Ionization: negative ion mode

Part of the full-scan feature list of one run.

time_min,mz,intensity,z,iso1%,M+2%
2.55,461.035,2.1e2,-,-,-
2.55,493.030,1.3e2,-,-,-
2.55,518.974,1.1e2,-,-,-
2.55,511.036,1.1e2,-,-,-
2.55,590.928,5.1e1,-,-,-
2.55,624.095,4.8e1,-,-,-
2.55,604.913,3.9e1,-,-,-
2.55,532.955,3.7e1,-,-,-
2.60,248.939,3.6e1,-,-,-
2.64,250.948,3.0e1,-,-,-
2.72,158.893,4.4e1,-,-,-
2.74,146.902,2.7e1,-,-,-
2.75,250.944,3.5e1,-,-,-
2.79,164.898,4.1e1,-,-,-
2.82,480.091,3.0e3,-,-,-
2.82,605.972,2.7e2,-,-,-
2.82,603.974,2.4e2,-,-,-
2.82,577.013,1.2e2,-,-,-
2.82,581.024,6.8e1,-,-,-
2.82,583.015,5.1e1,-,-,-
2.82,677.925,2.5e1,-,-,-
2.84,538.017,2.6e1,-,-,-
2.89,463.045,4.6e1,-,-,-
2.89,302.790,2.6e1,-,-,-
2.96,305.789,2.4e1,-,-,-
2.98,246.935,3.3e1,-,-,-
3.01,248.943,3.7e1,-,-,-
3.03,306.076,8.8e2,1,19,-
3.03,361.999,1.7e2,-,-,-
3.03,483.107,1.6e2,-,-,-
3.03,607.987,7.0e1,-,-,-
3.03,604.985,5.1e1,-,-,-
3.03,536.026,5.0e1,-,-,-
3.03,161.894,4.1e1,-,-,-
3.06,164.896,4.2e1,-,-,-
3.09,422.048,5.6e2,-,-,-
3.09,323.135,4.6e2,-,-,-
3.09,436.043,3.6e2,-,-,-
3.09,521.970,7.1e1,-,-,-
3.13,250.948,2.5e1,-,-,-
3.16,286.066,1.9e2,-,-,-
3.16,343.000,5.8e1,-,-,-
3.18,285.062,4.8e2,-,-,-
3.20,304.785,2.6e1,-,-,-
3.21,784.154,4.6e1,-,-,-
3.21,146.899,3.4e1,-,-,-
3.23,248.940,3.3e1,-,-,-
3.25,250.946,3.0e1,-,-,-
3.30,654.162,7.0e1,-,-,-
3.33,492.640,4.1e3,-,-,-
3.33,986.233,2.4e3,1,91,-
3.33,574.072,8.0e2,-,-,-
3.33,496.120,7.7e2,-,-,-
3.33,428.109,5.6e2,-,-,-
3.33,493.515,3.2e2,-,-,-
3.35,492.103,1.0e5,1,25,21
3.35,941.183,2.9e3,1,84,-
3.35,447.567,2.8e3,-,-,-
3.35,860.221,1.8e3,1,41,-
3.35,895.128,1.5e3,1,40,31
3.35,1489.212,8.3e2,1,57,81
3.35,1444.168,6.9e2,1,58,-
3.35,388.076,5.0e2,-,-,-
3.35,944.178,4.7e2,-,-,-
3.35,479.053,3.1e2,1,19,-
3.35,927.112,1.8e2,-,-,-
3.35,545.035,1.7e2,-,-,-
3.35,449.593,1.2e2,-,-,-
3.35,572.943,1.0e2,-,-,-
3.35,465.061,6.6e1,-,-,-
3.35,638.001,3.0e1,-,-,-
3.37,448.059,3.1e3,-,-,-
3.37,996.098,2.8e2,1,56,77
3.37,574.943,2.4e2,-,-,-
3.37,463.058,2.4e2,-,-,-
3.37,951.052,1.5e2,-,-,-
3.37,953.047,1.1e2,-,-,-
3.37,1094.069,8.7e1,-,-,-
3.37,1000.090,7.7e1,-,-,-
3.38,594.031,1.2e2,-,-,-
3.44,250.944,2.8e1,-,-,-
3.49,248.941,3.0e1,-,-,-
3.49,246.937,2.6e1,-,-,-
3.52,455.096,3.8e1,-,-,-
3.54,755.208,1.8e4,-,-,-
3.54,757.218,1.4e3,-,-,-
3.54,883.091,3.9e2,-,-,-
3.54,811.129,3.3e2,-,-,-
3.54,854.135,3.2e2,1,61,-
3.54,881.090,2.9e2,-,-,-
3.54,753.194,2.2e2,-,-,-
3.54,885.094,1.9e2,-,-,-
3.54,879.093,1.6e2,-,-,-
3.54,850.131,1.5e2,-,-,-
3.54,899.101,9.7e1,1,57,-
3.54,956.045,7.2e1,-,-,-
3.54,754.458,6.3e1,-,-,-
3.54,954.023,5.7e1,-,-,-
3.55,611.152,1.1e2,-,-,-
3.57,325.098,1.5e2,-,-,-
